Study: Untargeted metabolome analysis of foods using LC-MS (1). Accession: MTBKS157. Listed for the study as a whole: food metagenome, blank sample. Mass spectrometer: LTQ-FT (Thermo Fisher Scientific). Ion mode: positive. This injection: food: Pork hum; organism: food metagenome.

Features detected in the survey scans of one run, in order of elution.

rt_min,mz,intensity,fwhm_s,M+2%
13.56,261.144,2.7e5,14,-
14.01,476.233,3.7e5,15,-
14.48,476.232,5.1e5,26,-
17.99,348.070,3.1e5,21,-
18.66,349.054,2.2e6,15,-
18.66,693.184,8.7e5,15,-
18.79,348.070,1.1e6,12,-
18.79,308.091,8.2e5,12,-
18.79,364.064,4.3e5,16,-
18.85,653.110,1.5e6,12,-
18.92,182.081,6.3e5,12,-
18.99,526.212,6.3e5,16,-
19.05,476.232,3.8e5,15,-
19.26,431.140,1.8e6,14,4
19.60,284.098,3.2e5,14,-
19.65,552.179,8.6e5,15,-
19.65,613.219,4.1e5,23,8
19.70,269.088,3.1e6,17,1
19.70,1073.328,4.8e5,15,-
19.75,537.168,9.6e6,15,5
19.75,559.149,3.8e5,24,-
19.80,400.181,1.3e6,18,2
19.95,476.232,4.9e5,25,4
21.84,254.161,4.3e5,29,-
26.49,166.086,1.0e6,29,-
27.50,219.134,2.5e5,32,-
28.35,223.107,2.5e5,27,-
28.48,279.133,3.1e5,20,-
28.83,531.030,3.7e5,22,-
28.83,530.779,3.5e5,14,-
29.81,247.128,3.9e5,24,-
29.88,261.144,4.4e5,25,-
30.10,229.154,5.2e5,46,-
31.10,738.260,3.3e5,36,13
31.34,229.154,9.5e5,32,-
31.48,253.118,4.4e5,27,-
31.71,493.748,3.1e5,41,-
31.71,231.170,2.5e5,27,-
31.85,986.491,3.1e5,45,-
32.00,738.260,5.4e5,19,-
32.08,733.373,3.6e5,19,-
32.31,544.272,9.9e5,33,-
32.31,1087.537,4.9e5,38,18
32.63,773.896,2.5e5,50,-
32.70,986.491,1.1e6,18,-
32.70,493.748,8.5e5,18,-
32.70,460.245,4.2e5,23,-
32.70,587.830,3.9e5,23,-
32.70,689.864,3.5e5,28,-
32.70,587.579,2.8e5,18,-
32.86,736.877,5.3e5,58,-
32.94,646.805,2.5e5,19,-
33.09,544.272,2.4e6,18,-
33.09,1087.537,1.7e6,18,17
33.16,672.848,4.4e5,49,-
33.23,655.126,5.3e6,18,-
33.23,524.303,4.5e6,18,-
33.23,654.875,3.7e6,18,-
33.23,524.504,3.1e6,18,-
33.23,524.102,2.9e6,18,-
33.23,524.704,1.9e6,18,-
33.23,872.831,1.8e6,18,-
33.23,231.170,1.4e6,22,-
33.23,524.905,8.1e5,18,-
33.23,437.087,5.9e5,18,-
33.23,436.919,4.2e5,18,-
33.23,1030.514,3.0e5,13,-
33.31,205.097,1.5e6,26,-
33.45,646.803,4.5e5,13,-
33.45,561.991,3.1e5,22,-
33.52,776.388,3.3e5,18,-
33.52,621.313,3.3e5,18,-
34.22,591.838,2.9e6,18,-
34.22,591.588,2.2e6,18,-
34.22,473.672,1.7e6,18,-
34.22,473.873,1.2e6,18,-
34.22,473.472,1.2e6,18,-
34.22,788.782,1.0e6,18,-
34.22,592.340,9.5e5,18,-
34.22,789.117,6.7e5,13,-
34.22,474.073,5.0e5,18,-
34.22,789.451,2.9e5,18,-
34.60,265.154,1.1e6,23,-
34.60,713.580,2.5e5,14,-
34.68,623.351,1.0e6,19,-
34.68,713.748,3.6e5,19,-
34.76,263.139,3.1e5,24,-
34.84,628.836,2.5e5,19,-
34.92,500.296,3.1e5,19,-
35.00,801.385,2.5e5,18,-
35.07,616.102,3.4e6,18,-
35.07,615.851,2.5e6,18,-
35.07,493.083,2.1e6,18,-
35.07,493.283,1.4e6,18,-
35.07,492.882,1.4e6,18,-
35.07,616.603,1.1e6,18,-
35.07,820.800,7.7e5,18,-
35.07,493.484,6.6e5,18,-
35.30,554.706,7.0e5,14,-
35.30,678.365,6.8e5,19,-
